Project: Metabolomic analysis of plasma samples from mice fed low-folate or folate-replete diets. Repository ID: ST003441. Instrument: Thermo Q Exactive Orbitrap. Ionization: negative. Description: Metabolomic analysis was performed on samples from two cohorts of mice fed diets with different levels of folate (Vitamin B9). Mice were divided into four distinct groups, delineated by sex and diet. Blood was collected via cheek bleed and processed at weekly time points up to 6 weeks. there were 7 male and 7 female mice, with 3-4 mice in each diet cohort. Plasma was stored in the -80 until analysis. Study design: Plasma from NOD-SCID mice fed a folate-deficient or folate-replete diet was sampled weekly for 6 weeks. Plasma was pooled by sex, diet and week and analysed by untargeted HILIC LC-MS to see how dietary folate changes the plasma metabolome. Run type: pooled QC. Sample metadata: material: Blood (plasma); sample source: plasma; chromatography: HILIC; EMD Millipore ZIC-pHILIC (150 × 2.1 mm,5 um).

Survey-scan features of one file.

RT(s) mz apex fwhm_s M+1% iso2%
684 466.944 2.2e5 14 - -
684 228.997 1.1e5 13 - -
684 316.982 7.8e4 15 - -
684 309.993 6.7e4 13 - -
684 465.948 5.5e4 13 - -
684 360.870 4.9e4 60 - -
684 444.083 3.7e4 12 - -
685 182.997 1.3e5 15 - -
685 403.148 6.6e4 12 - -
685 214.940 5.2e4 54 - -
685 289.105 5.2e4 8 - -
685 256.896 5.1e4 31 - -
685 356.100 4.5e4 12 - -
685 317.100 4.5e4 15 - -
685 223.046 4.0e4 14 - -
686 184.986 3.0e5 24 - -
686 189.052 1.2e5 12 - -
686 201.136 1.1e5 14 - -
686 104.036 6.2e4 11 - -
687 176.020 9.0e4 11 - -
687 158.944 7.9e4 69 - -
687 224.916 6.9e4 65 - -
687 262.963 6.6e4 12 - -
688 272.884 4.3e5 5 - -
688 116.929 2.8e5 5 - -
688 195.906 1.8e5 5 - -
688 350.861 1.1e5 7 - -
688 225.008 9.6e4 13 - -
688 124.008 6.6e4 29 - -
688 265.148 6.1e4 90 - -
689 241.980 1.5e5 11 - -
689 271.991 4.7e4 11 - -
689 241.060 3.9e4 15 - -
689 340.941 3.6e4 18 - -
691 246.062 6.9e4 12 - -
691 219.136 4.5e4 13 - -
692 337.001 7.0e4 10 - -
692 545.042 5.3e4 12 - -
692 213.008 4.3e4 24 - -
692 414.978 4.3e4 10 - -
693 139.007 3.5e5 51 - -
693 132.031 1.2e5 11 - -
693 175.036 8.6e4 10 - -
693 203.057 6.7e4 15 - -
693 450.067 4.3e4 12 - -
693 485.995 4.2e4 12 46 51
694 447.064 2.3e5 12 18 11
694 432.093 1.4e5 11 - -
694 136.863 1.0e5 78 - -
694 469.046 7.1e4 12 - -
694 304.062 6.5e4 11 - -
694 523.058 6.5e4 13 29 -
694 406.039 3.7e4 10 - -
695 303.084 3.9e5 11 12 -
695 215.057 4.4e4 55 - -
697 285.073 1.8e5 12 17 -
697 554.139 1.1e5 12 31 -
698 885.557 3.7e5 70 - -
698 132.868 3.2e5 37 - -
698 188.021 6.6e4 8 - -
698 226.942 6.5e4 13 - -
698 367.029 5.6e4 11 - -
698 474.844 5.4e4 19 38 -
698 372.067 3.7e4 10 - -
699 275.089 4.0e5 10 10 -
699 90.019 1.5e5 19 - -
699 213.986 7.8e4 11 - -
699 390.042 5.4e4 12 - -
699 411.091 3.9e4 46 - -
699 339.034 3.9e4 11 - -
700 116.929 4.1e5 5 - -
700 302.148 3.5e5 12 10 -
700 195.906 2.9e5 6 - -
700 350.861 1.4e5 7 - -
700 273.884 1.3e5 7 - -
700 196.903 7.6e4 8 - -
700 370.870 5.0e4 25 - -
701 94.984 5.3e4 20 - -
701 163.074 4.6e4 56 - -
701 324.130 4.5e4 11 - -
701 467.142 4.1e4 23 - -
701 372.119 3.9e4 11 - -
703 886.560 2.0e5 71 53 20
703 296.123 1.1e5 10 - -
703 125.025 4.6e4 15 - -
705 351.058 4.5e5 12 14 -
705 271.058 8.9e4 10 - -
705 371.099 5.2e4 11 - -
705 149.003 3.8e4 6 - -
705 261.073 3.6e4 10 - -
706 209.031 1.7e5 14 - -
706 118.999 9.7e4 11 - -
707 260.126 1.5e5 12 - -
707 289.068 1.2e5 10 - -
707 329.965 1.1e5 11 - -
709 330.961 4.1e5 12 11 6
709 251.987 2.3e5 12 - -
709 94.983 4.8e4 11 - -
709 253.983 4.0e4 17 - -
709 486.916 3.6e4 11 - -
710 91.022 4.4e5 11 - -
710 408.939 1.4e5 12 18 -
710 190.036 4.7e4 8 - -
710 170.992 4.5e4 10 - -
710 407.943 4.2e4 11 - -
711 146.046 1.4e5 10 - -
711 239.141 8.1e4 68 - -
712 180.959 8.9e4 37 - -
712 134.973 5.5e4 43 - -
712 220.937 4.3e4 50 - -
712 94.984 3.7e4 24 - -
713 176.942 1.1e5 73 - -
713 140.966 7.3e4 52 - -
713 197.958 4.6e4 73 - -
714 173.958 1.8e5 43 - -
714 114.936 1.4e5 17 - -
714 246.992 1.3e5 13 - -
714 155.947 9.4e4 42 - -
714 482.940 9.1e4 14 19 -
714 156.944 7.7e4 39 - -
714 79.957 7.1e4 7 - -
714 94.982 7.0e4 15 - -
714 217.072 5.7e4 55 - -
714 274.907 4.0e4 56 - -
714 156.955 3.6e4 31 - -
716 151.040 2.4e5 18 11 -
716 257.925 5.5e4 56 - -
716 848.604 5.4e4 129 - -
716 228.932 4.9e4 31 - -
716 259.921 4.2e4 27 - -
717 195.906 2.7e5 7 - -
717 350.861 1.0e5 10 27 -
717 274.881 4.1e4 18 - -
718 298.914 6.1e4 46 - -
718 199.959 6.1e4 7 - -
718 187.025 5.9e4 12 - -
718 358.881 4.5e4 26 - -
718 280.903 4.2e4 40 - -
719 221.952 9.9e4 12 - -
719 205.973 9.8e4 14 - -
719 233.925 6.0e4 42 - -
719 143.035 6.0e4 14 - -
719 328.926 4.4e4 30 - -
719 187.062 3.8e4 57 - -
720 205.036 3.2e5 14 9 -
720 258.921 1.9e5 61 - -
720 136.008 1.5e5 15 - -
720 200.969 1.0e5 14 - -
720 112.937 9.4e4 12 - -
720 194.940 8.8e4 50 - -
720 122.968 7.6e4 44 - -
720 188.940 5.6e4 36 - -
720 145.099 5.0e4 18 - -
720 186.000 4.2e4 13 - -
720 202.974 3.6e4 14 - -
722 80.965 2.6e5 128 - -
722 78.959 2.1e5 10 - -
722 846.594 1.8e5 260 - -
722 114.936 1.5e5 11 - -
722 236.024 8.0e4 11 - -
722 244.953 5.6e4 10 - -
722 252.978 3.7e4 6 - -
723 168.982 1.6e5 13 - -
723 661.120 3.9e4 11 - -
723 320.896 3.8e4 35 - -
724 305.069 1.9e5 11 22 -
724 639.138 1.2e5 11 - -
724 633.131 1.1e5 13 25 -
724 166.975 1.1e5 10 - -
724 614.152 1.0e5 11 - -
724 322.931 3.7e4 11 - -
725 336.899 1.8e5 57 - -
725 308.073 1.6e5 12 23 -
725 313.005 1.2e5 19 - -
725 273.884 9.5e4 18 - -
725 162.960 8.0e4 39 - -
725 276.932 7.4e4 43 - -
725 192.912 7.1e4 20 - -
725 396.867 5.9e4 49 - -
725 655.113 5.1e4 13 - -
725 335.903 4.3e4 55 - -
725 204.914 4.3e4 39 - -
726 232.925 3.6e5 48 - -
726 174.955 1.1e5 42 - -
726 206.047 5.6e4 37 - -
726 211.098 3.6e4 48 - -
728 198.955 1.6e5 74 - -
728 292.892 1.4e5 41 - -
728 310.903 9.0e4 42 - -
728 414.877 3.7e4 50 - -
728 152.971 3.6e4 48 - -
729 208.935 1.1e5 37 - -
729 406.903 5.9e4 39 - -
729 246.930 4.0e4 37 - -
730 270.939 1.7e5 10 - -
730 365.932 8.7e4 8 - -
730 444.905 7.5e4 8 27 -
730 418.909 5.9e4 8 - -
730 286.913 5.0e4 38 - -
730 189.041 4.7e4 20 - -
730 234.922 4.4e4 35 - -
730 216.935 4.2e4 43 - -
730 140.979 4.1e4 46 - -
730 282.008 3.8e4 18 - -
731 210.973 4.5e5 10 - -
731 366.928 3.2e5 8 17 10
731 287.954 2.5e5 10 - -
731 340.932 2.2e5 8 18 -
731 262.954 1.3e5 8 - -
731 348.917 1.1e5 8 - -
731 209.976 1.1e5 10 - -
731 289.950 1.0e5 8 22 -
731 290.947 7.6e4 10 - -
731 138.988 4.8e4 11 - -
731 269.943 4.1e4 8 - -
731 110.970 3.6e4 5 - -
732 554.125 7.3e4 11 - -
732 134.961 6.8e4 39 - -
732 373.040 5.3e4 6 - -
734 247.058 6.6e4 6 - -
734 259.013 4.8e4 30 - -
735 270.926 4.0e5 5 - -
735 216.919 1.2e5 6 - -
735 390.982 7.0e4 20 - -
735 229.003 6.9e4 6 - -
735 236.912 4.9e4 6 - -
735 238.901 4.6e4 5 - -
735 224.907 4.3e4 5 - -
736 330.893 3.2e5 5 14 13
736 254.912 1.9e5 7 - -
736 253.915 1.8e5 7 - -
736 218.945 1.5e5 6 - -
736 158.935 1.4e5 7 - -
736 449.025 1.3e5 5 - -
736 356.889 1.0e5 4 - -
736 260.874 7.8e4 5 - -
736 374.900 7.7e4 5 - -
736 358.841 7.0e4 6 - -
736 200.987 6.5e4 11 - -
736 336.869 5.6e4 5 - -
736 296.922 4.4e4 5 - -
736 214.918 4.3e4 5 - -
737 132.868 2.9e5 12 - -
737 96.956 1.6e5 7 - -
737 176.934 1.5e5 11 - -
737 238.892 1.5e5 6 - -
737 238.880 1.0e5 14 - -
737 336.847 8.9e4 13 - -
737 156.927 7.9e4 11 - -
737 278.912 6.5e4 15 - -
737 217.948 4.5e4 4 - -
738 175.937 1.2e5 13 - -
738 294.887 8.6e4 14 - -
738 134.916 7.2e4 19 - -
738 196.886 5.0e4 11 - -
738 872.605 4.0e4 77 - -
738 414.837 3.9e4 13 - -
738 320.884 3.6e4 5 - -
739 96.969 3.8e5 5 - -
739 232.884 2.8e5 12 - -
739 456.809 2.6e5 12 - -
739 96.963 2.5e5 7 - -
739 105.936 2.5e5 217 - -
739 314.877 2.1e5 11 - -
739 308.049 1.9e5 18 - -
739 434.826 8.8e4 12 - -
739 254.904 8.1e4 13 - -
739 472.783 7.7e4 12 - -
739 435.815 6.9e4 12 - -
739 178.913 5.0e4 8 - -
739 374.854 5.0e4 12 - -
739 135.045 4.5e4 4 - -
739 158.127 4.2e4 22 - -
741 98.964 3.5e5 9 - -
741 218.906 3.3e5 13 - -
741 97.960 3.1e5 11 - -
741 136.940 1.9e5 18 - -
741 96.985 1.5e5 12 - -
741 406.016 1.2e5 13 - -
741 198.919 6.7e4 9 - -
741 576.759 6.6e4 13 - -
741 358.869 5.8e4 12 - -
741 185.893 5.3e4 9 - -
741 458.804 5.2e4 12 - -
741 170.119 4.5e4 42 - -
742 176.917 4.5e5 9 - -
742 254.895 3.3e5 9 - -
742 330.842 1.9e5 11 - -
742 96.935 1.5e5 8 - -
742 338.855 1.3e5 11 - -
742 436.811 1.1e5 12 - -
742 79.957 1.1e5 8 - -
742 116.935 9.6e4 388 - -
742 280.891 8.6e4 8 - -
742 218.914 6.2e4 13 - -
742 259.840 5.7e4 9 - -
742 256.891 5.0e4 8 - -
742 198.928 4.9e4 9 - -
742 237.884 4.5e4 7 - -
742 414.821 3.8e4 7 - -
743 114.936 1.8e5 47 - -
743 554.765 1.3e5 11 - -
743 352.834 1.2e5 12 - -
743 276.877 1.0e5 9 - -
743 450.790 8.3e4 9 - -
743 427.998 7.1e4 15 - -
743 218.886 4.9e4 8 - -
743 197.923 3.9e4 5 - -
744 138.971 2.9e5 12 - -
744 196.867 2.1e5 192 - -
744 292.895 1.3e5 9 - -
744 412.843 6.2e4 12 - -
744 217.909 6.2e4 12 - -
744 396.826 6.0e4 9 - -
744 570.740 4.4e4 9 - -
745 152.918 5.2e4 19 - -
745 674.716 4.3e4 11 - -
746 87.009 3.5e5 5 - -
746 288.988 3.3e5 7 - -
746 391.033 1.8e5 6 - -
746 295.996 1.4e5 13 - -
746 296.974 9.9e4 7 - -
746 312.933 9.8e4 6 - -
746 167.108 3.9e4 107 - -
746 232.875 3.6e4 13 - -
748 125.900 2.2e5 6 - -
748 408.924 1.3e5 7 - -
748 312.954 3.9e4 6 - -
749 126.989 3.1e5 13 - -
749 107.934 1.5e5 210 - -
749 310.957 1.4e5 8 - -
749 238.892 1.3e5 7 - -
749 206.946 1.2e5 9 - -
749 158.935 1.0e5 7 - -
749 168.999 8.0e4 15 - -
749 430.906 7.6e4 5 - -
749 432.938 7.2e4 7 - -
749 296.922 4.1e4 7 - -
749 125.010 4.0e4 15 - -
749 217.948 3.8e4 8 - -
750 76.970 4.2e5 15 - -
750 450.949 3.9e5 5 25 -
750 310.970 2.4e5 7 11 -
750 332.939 1.2e5 8 - -
750 154.999 9.2e4 11 - -
750 870.593 8.6e4 102 - -
750 449.953 8.2e4 5 - -
750 430.918 6.7e4 7 - -
750 216.919 6.4e4 11 - -
750 198.865 6.1e4 31 - -
750 354.921 5.3e4 5 - -
750 145.000 4.8e4 9 - -
750 216.020 4.0e4 8 - -
750 246.978 3.8e4 14 - -
750 252.970 3.7e4 9 - -
750 251.032 3.7e4 12 - -
751 147.030 2.6e5 15 - -
751 217.017 1.2e5 13 - -
751 332.950 1.2e5 11 - -
751 141.005 4.0e4 13 - -
751 110.025 3.9e4 9 - -
751 186.116 3.9e4 8 - -
752 96.970 4.4e5 15 - -
752 252.982 2.1e5 12 - -
752 116.929 2.1e5 5 - -
752 191.089 1.6e5 8 - -
752 405.017 1.0e5 9 - -
752 90.972 1.0e5 323 - -
752 234.984 9.1e4 14 - -
752 129.056 7.0e4 125 - -
752 345.080 6.2e4 13 - -
752 426.999 5.1e4 7 - -
752 405.029 5.1e4 8 - -
752 354.932 4.4e4 6 - -
752 250.987 4.3e4 9 - -
752 228.976 3.7e4 8 - -
753 213.002 1.6e5 12 - -
753 130.999 4.7e4 13 - -
753 127.990 4.4e4 13 - -
753 211.107 4.2e4 9 - -
753 310.979 4.0e4 11 - -
753 191.040 3.9e4 9 - -
753 113.013 3.7e4 11 - -
755 194.869 2.1e5 176 - -
755 157.015 2.1e5 9 - -
755 189.125 1.5e5 18 - -
755 367.062 6.9e4 8 - -
755 191.050 5.0e4 13 - -
755 84.009 3.8e4 26 - -
756 205.036 1.8e5 12 - -
756 251.042 5.4e4 14 - -
758 285.155 1.1e5 13 - -
758 199.970 5.7e4 15 - -
759 238.109 9.6e4 308 - -
759 257.925 6.4e4 67 - -
759 189.074 5.4e4 14 - -
759 308.058 5.2e4 67 - -
759 171.075 3.7e4 18 - -
761 885.557 1.8e5 42 - -
761 305.049 1.4e5 15 - -
